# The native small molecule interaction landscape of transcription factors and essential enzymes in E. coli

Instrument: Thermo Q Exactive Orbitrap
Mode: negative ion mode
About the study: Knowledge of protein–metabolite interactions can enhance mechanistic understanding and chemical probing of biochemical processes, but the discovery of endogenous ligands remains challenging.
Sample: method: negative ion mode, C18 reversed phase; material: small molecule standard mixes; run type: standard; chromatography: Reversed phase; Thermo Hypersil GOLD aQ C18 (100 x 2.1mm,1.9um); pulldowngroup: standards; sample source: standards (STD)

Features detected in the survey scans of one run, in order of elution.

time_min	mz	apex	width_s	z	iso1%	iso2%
4.78	157.050	1.9e4	23	-	-	-
4.78	174.023	1.8e4	18	-	-	-
4.80	339.254	8.7e4	12	-	-	-
4.80	363.087	5.1e4	10	-	-	-
4.80	308.891	4.7e4	55	-	-	-
4.80	315.196	2.6e4	7	-	-	-
4.80	273.207	2.1e4	6	-	-	-
4.80	477.234	2.0e4	10	-	-	-
4.80	211.097	1.6e4	17	-	-	-
4.80	259.014	1.6e4	5	-	-	-
4.82	532.969	8.3e4	3	-	-	-
4.82	336.168	6.3e4	90	-	-	-
4.82	438.849	5.6e4	46	-	-	-
4.82	344.867	3.5e4	60	-	-	-
4.82	292.914	3.4e4	54	-	-	-
4.82	240.933	3.0e4	64	-	-	-
4.82	386.869	2.6e4	39	-	-	-
4.82	438.877	2.3e4	36	-	-	-
4.82	448.306	1.8e4	6	-	-	-
4.82	344.936	1.7e4	10	-	-	-
4.82	240.910	1.7e4	17	-	-	-
4.84	376.878	9.5e4	75	-	-	-
4.84	506.836	6.1e4	60	-	-	-
4.84	352.935	5.8e4	104	-	-	-
4.84	326.902	4.4e4	60	-	-	-
4.84	476.860	2.6e4	44	-	-	-
4.84	454.856	2.3e4	33	-	-	-
4.84	176.951	2.2e4	58	-	-	-
4.86	197.154	4.5e4	24	-	-	-
4.86	408.873	3.1e4	47	-	-	-
4.86	250.919	2.3e4	38	-	-	-
4.86	312.226	1.9e4	6	-	-	-
4.86	162.841	1.9e4	44	-	-	-
4.86	275.165	1.8e4	5	-	-	-
4.86	314.908	1.5e4	10	-	-	-
4.86	172.829	1.4e4	12	-	-	-
4.87	175.958	9.9e4	114	-	-	-
4.87	643.194	2.8e4	6	-	-	-
4.87	455.142	2.1e4	14	-	-	-
4.87	164.983	2.1e4	45	-	-	-
4.89	313.181	7.3e4	6	-	-	-
4.89	305.917	6.8e4	75	-	-	-
4.89	296.882	4.1e4	87	-	-	-
4.89	494.181	2.2e4	16	-	-	-
4.89	349.242	1.9e4	11	-	-	-
4.89	260.942	1.5e4	5	-	-	-
4.91	315.254	8.1e4	29	-	-	-
4.91	409.296	4.0e4	26	-	-	-
4.91	381.084	3.0e4	74	-	-	-
4.91	356.289	2.1e4	6	-	-	-
4.91	463.255	2.0e4	10	-	-	-
4.91	397.223	1.6e4	16	-	-	-
4.91	327.164	1.3e4	9	-	-	-
4.93	165.040	8.4e4	4	-	-	-
4.93	347.170	8.1e4	8	-	-	-
4.93	366.849	2.4e4	38	-	-	-
4.93	314.242	2.4e4	23	-	-	-
4.93	321.904	2.3e4	61	-	-	-
4.95	294.885	1.2e5	83	-	-	-
4.95	338.919	1.1e5	65	-	-	-
4.95	353.212	1.0e5	5	-	-	-
4.95	166.923	9.0e4	112	-	-	-
4.95	502.860	5.0e4	74	-	-	-
4.95	256.910	4.9e4	61	-	-	-
4.95	290.934	4.8e4	109	-	-	-
4.95	401.180	4.7e4	6	-	-	-
4.95	365.231	4.5e4	9	-	-	-
4.95	452.864	3.7e4	65	-	-	-
4.95	490.857	3.5e4	77	-	-	-
4.95	427.201	3.5e4	10	-	-	-
4.95	285.099	3.4e4	88	-	-	-
4.95	324.939	3.4e4	101	-	-	-
4.95	268.886	3.3e4	73	-	-	-
4.95	422.871	3.0e4	47	-	-	-
4.95	322.907	2.4e4	56	-	-	-
4.95	311.151	2.3e4	9	-	-	-
4.95	522.845	1.7e4	22	-	-	-
4.95	287.186	1.7e4	12	-	-	-
4.95	281.139	1.6e4	6	-	-	-
4.96	439.119	1.1e5	8	1	24	20
4.96	299.223	1.1e5	11	-	-	-
4.96	310.924	5.0e4	57	-	-	-
4.96	262.937	3.7e4	84	-	-	-
4.96	340.916	3.7e4	84	-	-	-
4.96	475.139	2.7e4	55	-	-	-
4.96	285.066	1.8e4	18	-	-	-
5.00	447.167	6.3e4	5	-	-	-
5.00	431.165	5.2e4	6	-	-	-
5.00	365.270	4.1e4	15	-	-	-
5.00	205.159	3.5e4	5	-	-	-
5.00	357.265	2.9e4	51	-	-	-
5.02	387.287	3.0e4	31	-	-	-
5.02	395.280	2.0e4	10	-	-	-
5.02	209.154	1.9e4	12	-	-	-
5.02	361.187	1.6e4	11	-	-	-
5.05	353.270	1.0e5	20	1	26	-
5.05	329.129	3.8e4	10	-	-	-
5.05	405.268	3.4e4	51	-	-	-
5.05	287.223	3.3e4	22	-	-	-
5.05	328.890	3.1e4	81	-	-	-
5.05	324.897	2.7e4	67	-	-	-
5.05	369.191	2.1e4	25	-	-	-
5.05	530.841	1.9e4	29	-	-	-
5.07	315.113	9.8e4	8	-	-	-
5.07	517.129	6.5e4	17	1	35	-
5.07	520.851	3.9e4	85	-	-	-
5.07	253.143	3.1e4	11	-	-	-
5.07	439.306	2.5e4	63	-	-	-
5.07	460.860	2.5e4	56	-	-	-
5.07	455.141	2.0e4	17	-	-	-
5.07	287.150	1.8e4	22	-	-	-
5.07	312.226	1.7e4	11	-	-	-
5.07	199.850	1.5e4	9	-	-	-
5.09	371.280	9.9e4	14	1	22	-
5.09	360.901	3.1e4	62	-	-	-
5.09	437.290	2.8e4	5	-	-	-
5.09	427.100	2.7e4	8	-	-	-
5.09	337.275	2.6e4	11	-	-	-
5.09	490.873	2.1e4	46	-	-	-
5.09	309.243	2.1e4	31	-	-	-
5.09	377.051	2.0e4	35	-	-	-
5.09	373.071	1.9e4	15	-	-	-
5.09	272.922	1.8e4	6	-	-	-
5.11	249.149	4.8e4	20	-	-	-
5.11	323.169	2.1e4	29	-	-	-
5.11	423.311	1.9e4	9	-	-	-
5.11	357.301	1.8e4	9	-	-	-
5.11	439.162	1.7e4	10	-	-	-
5.13	397.296	5.4e4	28	-	-	-
5.13	287.205	2.3e4	24	-	-	-
5.13	643.194	1.8e4	6	-	-	-
5.13	455.338	1.8e4	5	-	-	-
5.14	422.884	9.9e4	80	-	-	-
5.14	339.233	9.3e4	5	-	-	-
5.14	211.170	4.3e4	26	-	-	-
5.14	323.205	3.8e4	4	-	-	-
5.14	379.097	3.1e4	4	-	-	-
5.14	293.212	2.2e4	31	-	-	-
5.16	382.090	4.1e4	4	-	-	-
5.16	370.304	2.5e4	9	-	-	-
5.16	379.285	2.1e4	16	-	-	-
5.16	189.022	1.9e4	13	-	-	-
5.16	314.242	1.8e4	15	-	-	-
5.16	156.894	1.6e4	12	-	-	-
5.18	441.322	3.6e4	94	-	-	-
5.18	358.194	2.0e4	4	-	-	-
5.18	399.202	1.7e4	11	-	-	-
5.18	187.133	1.6e4	11	-	-	-
5.20	266.890	2.4e4	60	-	-	-
5.22	313.275	1.1e5	8	-	-	-
5.22	503.130	6.8e4	8	1	41	-
5.22	154.897	2.1e4	58	-	-	-
5.22	173.954	1.7e4	24	-	-	-
5.22	216.997	1.7e4	11	-	-	-
5.22	240.910	1.7e4	17	-	-	-
5.23	427.135	6.2e4	7	-	-	-
5.23	371.317	5.6e4	9	-	-	-
5.23	308.907	4.5e4	82	-	-	-
5.23	507.280	2.0e4	25	-	-	-
5.25	479.224	5.8e4	7	-	-	-
5.25	389.255	2.4e4	35	-	-	-
5.25	346.902	2.3e4	54	-	-	-
5.25	401.254	1.9e4	10	-	-	-
5.25	223.170	1.6e4	11	-	-	-
5.27	372.901	9.2e4	99	-	-	-
5.27	444.866	8.5e4	94	-	-	-
5.27	285.243	6.1e4	23	-	-	-
5.27	414.889	4.3e4	93	-	-	-
5.27	574.825	3.3e4	74	-	-	-
5.27	270.926	3.3e4	103	-	-	-
5.27	570.846	3.1e4	93	-	-	-
5.27	558.846	2.6e4	52	-	-	-
5.27	417.250	1.9e4	14	-	-	-
5.27	453.322	1.8e4	12	-	-	-
5.27	374.916	1.8e4	12	-	-	-
5.27	281.139	1.8e4	15	-	-	-
5.27	365.138	1.8e4	9	-	-	-
5.27	176.983	1.6e4	5	-	-	-
5.29	219.175	6.7e4	13	-	-	-
5.29	176.959	4.1e4	109	-	-	-
5.29	412.854	2.4e4	54	-	-	-
5.29	486.882	2.4e4	62	-	-	-
5.29	433.208	2.0e4	22	-	-	-
5.31	214.189	8.8e4	13	-	-	-
5.31	310.024	1.7e4	4	-	-	-
5.31	384.284	1.6e4	5	-	-	-
5.33	389.272	1.9e4	6	-	-	-
5.34	264.161	2.0e4	8	-	-	-
5.36	497.348	2.0e4	30	-	-	-
5.36	204.034	1.8e4	15	-	-	-
5.36	314.908	1.7e4	10	-	-	-
5.36	237.022	1.6e4	8	-	-	-
5.38	397.117	9.4e4	6	-	-	-
5.38	313.151	6.7e4	6	-	-	-
5.38	381.301	6.4e4	14	-	-	-
5.38	459.086	4.3e4	6	-	-	-
5.38	257.129	3.6e4	6	-	-	-
5.38	283.025	3.3e4	114	-	-	-
5.38	260.902	3.0e4	88	-	-	-
5.38	209.961	2.3e4	42	-	-	-
5.38	479.250	2.3e4	8	-	-	-
5.38	483.333	2.1e4	44	-	-	-
5.38	233.029	1.9e4	10	-	-	-
5.40	239.059	7.9e4	5	-	-	-
5.40	319.099	6.6e4	9	-	-	-
5.40	465.103	3.6e4	5	-	-	-
5.40	327.290	2.7e4	10	-	-	-
5.40	237.186	2.2e4	22	-	-	-
5.40	157.050	2.2e4	33	-	-	-
5.40	326.278	2.1e4	5	-	-	-
5.40	301.221	2.1e4	24	-	-	-
5.40	455.337	2.1e4	27	-	-	-
5.40	234.911	2.0e4	31	-	-	-
5.40	491.286	2.0e4	4	-	-	-
5.40	463.218	1.9e4	17	-	-	-
5.40	415.270	1.9e4	10	-	-	-
5.40	287.150	1.7e4	23	-	-	-
5.41	238.954	6.7e4	115	-	-	-
5.41	222.010	1.9e4	11	-	-	-
5.41	323.259	1.8e4	16	-	-	-
5.43	245.191	1.0e5	5	-	-	-
5.43	487.231	6.6e4	5	-	-	-
5.43	428.888	4.0e4	106	-	-	-
5.43	549.201	3.6e4	4	-	-	-
5.43	210.958	3.1e4	105	-	-	-
5.43	403.270	2.4e4	15	-	-	-
5.43	427.201	2.3e4	19	-	-	-
5.43	205.030	2.0e4	12	-	-	-
5.45	451.343	4.0e4	65	-	-	-
5.45	250.063	1.9e4	12	-	-	-
5.45	339.182	1.9e4	13	-	-	-
5.45	301.202	1.7e4	19	-	-	-
5.47	531.145	2.5e4	4	-	-	-
5.47	398.336	2.4e4	9	-	-	-
5.47	328.257	2.3e4	38	-	-	-
5.49	423.311	2.4e4	38	-	-	-
5.49	314.168	1.6e4	9	-	-	-
5.50	337.275	6.8e4	10	-	-	-
5.50	390.894	5.7e4	94	-	-	-
5.50	411.311	4.9e4	89	-	-	-
5.50	455.141	2.3e4	14	-	-	-
5.50	373.223	2.0e4	45	-	-	-
5.50	229.003	1.8e4	15	-	-	-
5.50	195.102	1.8e4	8	-	-	-
5.54	285.092	5.7e4	6	-	-	-
5.54	407.279	4.5e4	12	-	-	-
5.54	407.316	3.3e4	18	-	-	-
5.54	399.311	2.9e4	49	-	-	-
5.54	252.129	1.8e4	10	-	-	-
5.54	433.208	1.6e4	10	-	-	-
5.56	440.889	9.2e4	102	-	-	-
5.56	467.337	3.2e4	60	-	-	-
5.56	191.107	2.0e4	8	-	-	-
5.56	250.920	1.7e4	18	-	-	-
5.58	225.186	1.1e5	12	-	-	-
5.58	341.306	1.0e5	10	1	25	-
5.58	278.907	2.3e4	58	-	-	-
5.58	437.327	2.2e4	12	-	-	-
5.58	309.146	2.1e4	4	-	-	-
5.58	159.007	1.8e4	6	-	-	-
5.58	162.967	1.7e4	51	-	-	-
5.59	368.912	7.3e4	94	-	-	-
5.59	588.840	2.6e4	69	-	-	-
5.59	434.837	2.3e4	76	-	-	-
5.59	494.181	2.2e4	14	-	-	-
5.59	490.874	2.1e4	5	-	-	-
5.61	395.316	1.1e5	21	1	23	-
5.61	512.853	5.4e4	96	-	-	-
5.61	685.187	2.2e4	5	-	-	-
5.61	214.152	1.9e4	30	-	-	-
5.63	359.207	2.1e4	33	-	-	-
5.63	250.145	1.9e4	11	-	-	-
5.63	385.223	1.8e4	18	-	-	-
5.65	292.926	3.7e4	103	-	-	-
5.65	539.395	2.1e4	21	-	-	-
5.65	389.272	2.0e4	19	-	-	-
5.65	401.255	1.9e4	11	-	-	-
5.67	439.343	5.5e4	31	-	-	-
5.67	350.884	3.2e4	103	-	-	-
5.67	415.270	3.1e4	26	-	-	-
5.67	251.201	3.1e4	25	-	-	-
5.67	421.332	2.7e4	6	-	-	-
5.67	379.198	1.9e4	11	-	-	-
5.68	327.166	1.1e5	6	-	-	-
5.68	271.144	9.3e4	6	-	-	-
5.68	333.115	7.3e4	5	-	-	-
5.68	479.118	6.8e4	6	-	-	-
5.68	349.161	4.9e4	6	-	-	-
5.68	191.945	4.7e4	110	-	-	-
5.68	473.101	4.6e4	5	-	-	-
5.68	309.174	4.1e4	27	-	-	-
5.68	547.106	3.8e4	4	-	-	-
5.68	395.154	3.2e4	4	-	-	-
5.68	356.924	2.6e4	85	-	-	-
5.68	309.243	2.2e4	23	-	-	-
5.68	314.908	2.0e4	13	-	-	-
5.68	253.181	1.9e4	9	-	-	-
5.70	312.262	2.4e4	10	-	-	-
5.70	519.281	2.2e4	11	-	-	-
5.70	403.270	1.8e4	12	-	-	-
5.70	173.117	1.6e4	7	-	-	-
5.72	367.188	3.9e4	5	-	-	-
5.72	419.228	2.1e4	7	-	-	-
5.72	212.969	1.8e4	24	-	-	-
5.74	481.353	3.1e4	64	-	-	-
5.74	369.192	2.2e4	26	-	-	-
5.74	558.844	1.8e4	5	-	-	-
5.75	355.322	1.0e5	11	1	22	-
5.75	413.364	5.1e4	10	-	-	-
5.75	311.150	2.6e4	9	-	-	-
5.75	301.097	1.9e4	6	-	-	-
5.77	429.286	6.8e4	14	-	-	-
5.77	463.219	2.8e4	18	-	-	-
5.77	497.385	2.6e4	16	-	-	-
5.77	388.279	2.3e4	26	-	-	-
5.77	485.385	1.9e4	5	-	-	-
5.77	278.924	1.8e4	5	-	-	-
5.79	577.166	3.7e4	11	-	-	-
5.79	439.162	2.1e4	8	-	-	-
5.79	236.986	2.0e4	22	-	-	-
5.79	495.369	2.0e4	6	-	-	-
5.79	406.907	1.9e4	9	-	-	-
5.81	431.166	5.0e4	5	-	-	-
5.81	339.182	2.3e4	17	-	-	-
5.83	223.028	8.7e4	5	-	-	-
5.83	360.913	6.6e4	105	-	-	-
5.83	436.899	5.7e4	93	-	-	-
5.83	273.223	4.0e4	17	-	-	-
5.83	576.863	2.8e4	60	-	-	-
5.83	265.217	2.7e4	20	-	-	-
5.83	234.911	2.3e4	32	-	-	-
5.83	339.217	2.1e4	18	-	-	-
5.83	360.901	2.0e4	16	-	-	-
5.83	157.050	2.0e4	9	-	-	-
5.83	352.920	2.0e4	10	-	-	-
5.83	563.307	1.9e4	9	-	-	-
5.84	427.343	4.8e4	39	-	-	-
5.84	276.948	4.0e4	110	-	-	-
5.84	321.243	2.5e4	8	-	-	-
5.84	374.916	2.1e4	6	-	-	-
5.84	297.170	2.0e4	43	-	-	-
5.84	191.918	1.9e4	29	-	-	-
5.86	394.102	8.7e4	9	2	52	-
5.86	458.881	4.7e4	101	-	-	-
5.88	387.275	9.1e4	56	-	-	-
5.88	323.259	3.0e4	19	-	-	-
5.88	529.335	2.9e4	47	-	-	-
5.88	243.087	2.1e4	24	-	-	-
5.90	239.201	8.0e4	30	-	-	-
5.90	423.348	5.9e4	18	-	-	-
5.90	272.231	2.2e4	12	-	-	-
5.92	525.379	2.1e4	35	-	-	-
5.93	367.321	9.8e4	13	-	-	-
5.93	465.357	2.7e4	28	-	-	-
5.93	369.337	2.4e4	7	-	-	-
5.93	475.218	2.3e4	14	-	-	-
5.93	278.907	2.1e4	13	-	-	-
5.95	325.275	1.0e5	17	1	24	-
5.95	423.275	5.6e4	11	-	-	-
5.95	526.868	4.8e4	66	-	-	-
5.95	580.841	2.8e4	57	-	-	-
5.95	558.844	2.6e4	11	-	-	-
5.95	435.310	2.3e4	10	-	-	-
5.95	187.133	2.0e4	13	-	-	-
5.97	453.177	2.4e4	10	-	-	-
5.97	328.257	2.4e4	9	-	-	-
5.97	381.113	2.3e4	18	-	-	-
5.97	528.337	2.2e4	9	-	-	-
5.97	231.087	1.9e4	14	-	-	-
5.99	285.160	8.8e4	7	-	-	-
5.99	341.181	6.3e4	7	-	-	-
5.99	363.176	5.2e4	5	-	-	-
5.99	493.134	4.9e4	7	-	-	-
5.99	347.130	4.5e4	6	-	-	-
5.99	431.164	3.6e4	6	-	-	-
5.99	327.127	2.9e4	7	-	-	-
5.99	473.238	2.7e4	22	-	-	-
5.99	567.426	2.2e4	7	-	-	-
5.99	355.212	2.2e4	12	-	-	-
5.99	435.224	1.9e4	17	-	-	-
5.99	485.385	1.9e4	7	-	-	-
6.00	327.290	4.8e4	25	-	-	-
6.00	213.113	2.9e4	106	-	-	-
6.00	425.364	2.5e4	22	-	-	-
6.00	370.304	2.5e4	22	-	-	-
6.00	419.228	2.3e4	9	-	-	-
6.00	287.186	2.1e4	26	-	-	-
6.00	441.213	2.0e4	6	-	-	-
6.00	379.197	2.0e4	9	-	-	-
6.02	446.208	3.0e4	56	-	-	-
6.02	157.050	1.9e4	12	-	-	-
6.04	443.301	5.1e4	34	-	-	-
6.04	508.876	5.0e4	87	-	-	-
6.04	442.904	4.2e4	81	-	-	-
6.04	277.217	4.1e4	11	-	-	-
6.04	356.087	4.0e4	27	-	-	-
6.04	441.358	2.6e4	33	-	-	-
6.04	382.895	2.6e4	62	-	-	-
6.04	387.166	2.3e4	10	-	-	-
6.04	236.096	2.2e4	14	-	-	-
